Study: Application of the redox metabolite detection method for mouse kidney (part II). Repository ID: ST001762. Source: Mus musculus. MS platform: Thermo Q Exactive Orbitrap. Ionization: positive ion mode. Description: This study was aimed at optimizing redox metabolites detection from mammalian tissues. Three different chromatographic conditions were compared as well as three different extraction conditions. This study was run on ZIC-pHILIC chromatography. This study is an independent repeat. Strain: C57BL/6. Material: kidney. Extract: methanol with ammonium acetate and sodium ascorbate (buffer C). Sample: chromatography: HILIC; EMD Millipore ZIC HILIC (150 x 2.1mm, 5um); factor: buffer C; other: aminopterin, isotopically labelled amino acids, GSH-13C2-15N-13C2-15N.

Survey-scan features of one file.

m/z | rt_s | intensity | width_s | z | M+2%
126.103 | 7 | 5.5e4 | 25 | - | -
259.238 | 7 | 5.5e4 | 96 | - | -
296.243 | 8 | 5.3e4 | 54 | - | -
157.086 | 10 | 5.6e4 | 34 | - | -
344.892 | 10 | 5.5e4 | 93 | - | -
149.013 | 16 | 2.2e5 | 102 | - | -
862.785 | 22 | 6.0e4 | 96 | - | -
794.723 | 29 | 5.6e4 | 96 | - | -
85.076 | 37 | 2.8e5 | 6 | - | -
168.946 | 41 | 9.6e4 | 94 | - | -
127.087 | 59 | 5.4e4 | 82 | - | -
74.098 | 71 | 2.9e5 | 43 | - | -
140.082 | 80 | 9.1e4 | 6 | - | -
85.076 | 91 | 3.2e5 | 6 | - | -
233.915 | 94 | 5.3e4 | 45 | - | -
74.114 | 98 | 6.7e4 | 24 | - | -
415.043 | 100 | 5.3e4 | 88 | - | -
866.590 | 103 | 4.5e5 | 7 | - | -
339.289 | 104 | 7.4e5 | 7 | - | -
867.517 | 104 | 6.0e5 | 4 | - | -
860.541 | 104 | 5.5e5 | 9 | - | -
575.503 | 104 | 5.3e5 | 6 | 1 | -
603.535 | 104 | 5.1e5 | 6 | - | -
788.550 | 104 | 5.0e5 | 6 | 1 | -
840.572 | 104 | 4.9e5 | 4 | - | -
651.535 | 104 | 4.6e5 | 9 | - | -
623.503 | 104 | 4.5e5 | 6 | 1 | -
387.290 | 104 | 4.1e5 | 4 | - | -
834.526 | 104 | 4.1e5 | 7 | 1 | -
361.273 | 104 | 3.7e5 | 6 | - | -
859.532 | 104 | 3.2e5 | 6 | - | -
698.557 | 104 | 2.7e5 | 6 | - | -
601.520 | 104 | 1.8e5 | 6 | - | -
90.282 | 104 | 1.6e5 | 9 | - | -
885.366 | 106 | 7.7e5 | 7 | 1 | -
599.503 | 106 | 6.4e5 | 7 | 1 | -
928.590 | 106 | 5.3e5 | 6 | - | -
900.558 | 106 | 5.1e5 | 6 | - | -
876.559 | 106 | 4.5e5 | 9 | - | -
518.493 | 106 | 3.4e5 | 12 | - | -
883.533 | 106 | 3.0e5 | 4 | - | -
625.519 | 106 | 3.0e5 | 6 | - | -
658.541 | 106 | 2.7e5 | 7 | - | -
517.388 | 106 | 1.9e5 | 6 | - | -
90.281 | 106 | 1.7e5 | 6 | - | -
762.508 | 107 | 6.6e5 | 10 | 1 | -
537.507 | 107 | 4.5e5 | 9 | - | -
531.408 | 107 | 4.4e5 | 12 | - | -
489.357 | 107 | 4.3e5 | 10 | - | -
538.519 | 107 | 3.7e5 | 19 | - | -
654.332 | 107 | 3.2e5 | 7 | - | -
90.843 | 107 | 1.6e5 | 12 | - | -
85.393 | 107 | 1.6e5 | 6 | - | -
536.165 | 109 | 7.1e5 | 15 | 3 | -
752.558 | 109 | 5.4e5 | 15 | 1 | -
860.613 | 109 | 5.2e5 | 17 | 1 | -
610.184 | 109 | 4.7e5 | 13 | - | -
716.522 | 109 | 4.6e5 | 20 | - | -
880.582 | 109 | 4.4e5 | 10 | - | -
84.507 | 109 | 4.1e5 | 9 | - | -
90.730 | 109 | 3.1e5 | 17 | - | -
82.278 | 109 | 2.3e5 | 12 | - | -
92.956 | 109 | 2.0e5 | 9 | - | -
90.842 | 109 | 1.9e5 | 12 | - | -
89.840 | 110 | 7.2e5 | 19 | - | -
822.597 | 110 | 6.7e5 | 23 | 1 | -
90.956 | 110 | 6.0e5 | 19 | - | -
88.286 | 110 | 5.8e5 | 17 | - | -
90.954 | 110 | 4.7e5 | 19 | - | -
821.587 | 110 | 4.6e5 | 17 | - | -
92.731 | 110 | 4.5e5 | 19 | - | -
684.202 | 110 | 4.2e5 | 19 | - | -
537.165 | 110 | 4.0e5 | 15 | - | -
88.288 | 110 | 3.6e5 | 19 | - | -
805.593 | 110 | 3.4e5 | 12 | - | -
611.184 | 110 | 3.1e5 | 15 | - | -
87.287 | 110 | 3.0e5 | 23 | - | -
87.173 | 110 | 2.8e5 | 19 | - | -
201.641 | 110 | 2.8e5 | 16 | - | -
81.394 | 110 | 2.7e5 | 19 | - | -
92.285 | 110 | 2.6e5 | 12 | - | -
85.398 | 110 | 2.6e5 | 13 | - | -
85.394 | 110 | 1.6e5 | 22 | - | -
778.538 | 111 | 7.4e5 | 16 | 1 | -
772.584 | 111 | 7.3e5 | 16 | 1 | -
742.574 | 111 | 6.2e5 | 19 | - | -
92.733 | 111 | 6.0e5 | 19 | - | -
87.176 | 111 | 5.9e5 | 17 | - | -
796.583 | 111 | 5.0e5 | 25 | - | -
89.954 | 111 | 4.9e5 | 15 | - | -
740.557 | 111 | 4.8e5 | 20 | - | -
344.261 | 111 | 4.0e5 | 12 | - | -
84.950 | 111 | 3.8e5 | 19 | - | -
721.557 | 111 | 3.6e5 | 25 | - | -
91.067 | 111 | 3.1e5 | 20 | - | -
84.949 | 111 | 3.1e5 | 10 | - | -
86.726 | 111 | 2.4e5 | 15 | - | -
85.396 | 111 | 2.1e5 | 13 | - | -
85.173 | 111 | 1.8e5 | 13 | - | -
223.063 | 111 | 1.6e5 | 10 | - | -
84.396 | 113 | 7.7e5 | 20 | - | -
90.066 | 113 | 6.9e5 | 22 | - | -
84.395 | 113 | 6.5e5 | 17 | - | -
858.599 | 113 | 5.7e5 | 16 | - | -
806.669 | 113 | 5.6e5 | 19 | - | -
399.250 | 113 | 3.7e5 | 16 | - | -
81.730 | 113 | 3.7e5 | 39 | - | -
852.551 | 113 | 3.2e5 | 10 | - | -
91.066 | 113 | 3.0e5 | 17 | - | -
81.728 | 113 | 2.9e5 | 47 | - | -
92.843 | 113 | 2.9e5 | 22 | - | -
87.840 | 113 | 2.8e5 | 17 | - | -
87.286 | 113 | 2.7e5 | 22 | - | -
762.542 | 113 | 2.7e5 | 20 | - | -
87.511 | 113 | 2.7e5 | 20 | - | -
90.176 | 113 | 2.7e5 | 23 | - | -
89.952 | 113 | 2.6e5 | 26 | - | -
722.512 | 113 | 2.6e5 | 13 | - | -
92.283 | 113 | 2.5e5 | 17 | - | -
86.728 | 113 | 2.3e5 | 15 | - | -
92.620 | 113 | 2.2e5 | 12 | - | -
468.389 | 113 | 2.2e5 | 13 | - | -
92.619 | 113 | 1.9e5 | 12 | - | -
717.522 | 113 | 1.8e5 | 16 | - | -
408.368 | 113 | 1.6e5 | 10 | - | -
86.507 | 113 | 1.4e5 | 13 | - | -
84.731 | 113 | 1.4e5 | 6 | - | -
754.538 | 114 | 5.0e5 | 13 | - | -
718.539 | 114 | 3.8e5 | 20 | - | -
726.536 | 114 | 3.4e5 | 19 | - | -
716.555 | 114 | 3.3e5 | 10 | - | -
92.844 | 114 | 3.2e5 | 19 | - | -
92.509 | 114 | 2.6e5 | 16 | - | -
87.510 | 114 | 2.5e5 | 19 | - | -
198.146 | 114 | 2.4e5 | 15 | - | -
85.061 | 114 | 1.4e5 | 15 | - | -
84.508 | 116 | 6.6e5 | 22 | - | -
81.617 | 116 | 6.5e5 | 36 | - | -
804.590 | 116 | 5.8e5 | 16 | - | -
84.620 | 116 | 4.8e5 | 25 | - | -
822.562 | 116 | 4.5e5 | 15 | - | -
87.399 | 116 | 4.4e5 | 31 | - | -
797.587 | 116 | 4.2e5 | 17 | 1 | -
84.619 | 116 | 3.6e5 | 26 | - | -
743.577 | 116 | 3.1e5 | 15 | - | -
87.398 | 116 | 3.1e5 | 25 | - | -
87.841 | 116 | 2.6e5 | 17 | - | -
754.572 | 116 | 2.2e5 | 16 | - | -
720.554 | 117 | 7.8e5 | 20 | - | -
814.624 | 117 | 6.8e5 | 17 | - | -
678.468 | 117 | 5.2e5 | 10 | - | -
77.950 | 117 | 5.2e5 | 19 | - | -
554.287 | 117 | 4.8e5 | 10 | - | -
774.599 | 117 | 4.5e5 | 20 | - | -
90.065 | 117 | 4.1e5 | 29 | - | -
77.949 | 117 | 3.7e5 | 26 | - | -
645.303 | 117 | 3.7e5 | 12 | - | -
331.002 | 117 | 3.1e5 | 16 | - | -
90.178 | 117 | 2.9e5 | 25 | - | -
676.455 | 117 | 2.9e5 | 9 | - | -
385.346 | 117 | 2.8e5 | 10 | - | -
84.950 | 117 | 2.7e5 | 12 | - | -
372.065 | 117 | 2.7e5 | 7 | - | -
124.087 | 117 | 2.5e5 | 7 | - | -
570.282 | 117 | 2.4e5 | 10 | - | -
78.061 | 117 | 2.4e5 | 12 | - | -
287.148 | 117 | 2.4e5 | 6 | - | -
81.393 | 117 | 2.2e5 | 12 | - | -
474.358 | 119 | 3.5e5 | 12 | - | -
592.397 | 119 | 3.2e5 | 12 | - | -
482.420 | 119 | 2.7e5 | 9 | - | -
288.180 | 119 | 2.1e5 | 6 | - | -
472.342 | 120 | 7.7e5 | 15 | - | -
503.296 | 120 | 6.3e5 | 12 | - | -
596.335 | 120 | 6.2e5 | 10 | - | -
466.330 | 120 | 5.1e5 | 12 | - | -
546.283 | 120 | 4.7e5 | 17 | - | -
246.152 | 120 | 4.3e5 | 9 | - | -
731.540 | 120 | 4.3e5 | 17 | - | -
603.292 | 120 | 4.2e5 | 7 | - | -
78.286 | 120 | 4.0e5 | 44 | - | -
290.142 | 120 | 3.7e5 | 6 | - | -
555.292 | 120 | 3.5e5 | 12 | - | -
623.318 | 120 | 2.7e5 | 7 | - | -
636.423 | 120 | 2.6e5 | 12 | - | -
78.173 | 122 | 7.0e5 | 39 | - | -
456.405 | 122 | 6.5e5 | 23 | - | -
361.273 | 122 | 6.4e5 | 12 | 1 | -
478.293 | 122 | 6.0e5 | 12 | - | -
550.387 | 122 | 5.7e5 | 15 | - | -
608.392 | 122 | 5.6e5 | 12 | - | -
622.408 | 122 | 5.5e5 | 19 | - | -
746.569 | 122 | 4.8e5 | 23 | - | -
572.334 | 122 | 3.7e5 | 10 | - | -
662.330 | 122 | 2.2e5 | 7 | - | -
570.356 | 123 | 7.8e5 | 12 | - | -
675.543 | 123 | 4.4e5 | 17 | - | -
195.123 | 123 | 2.0e5 | 16 | - | -
480.345 | 125 | 6.6e5 | 18 | - | -
446.327 | 125 | 6.2e5 | 18 | - | -
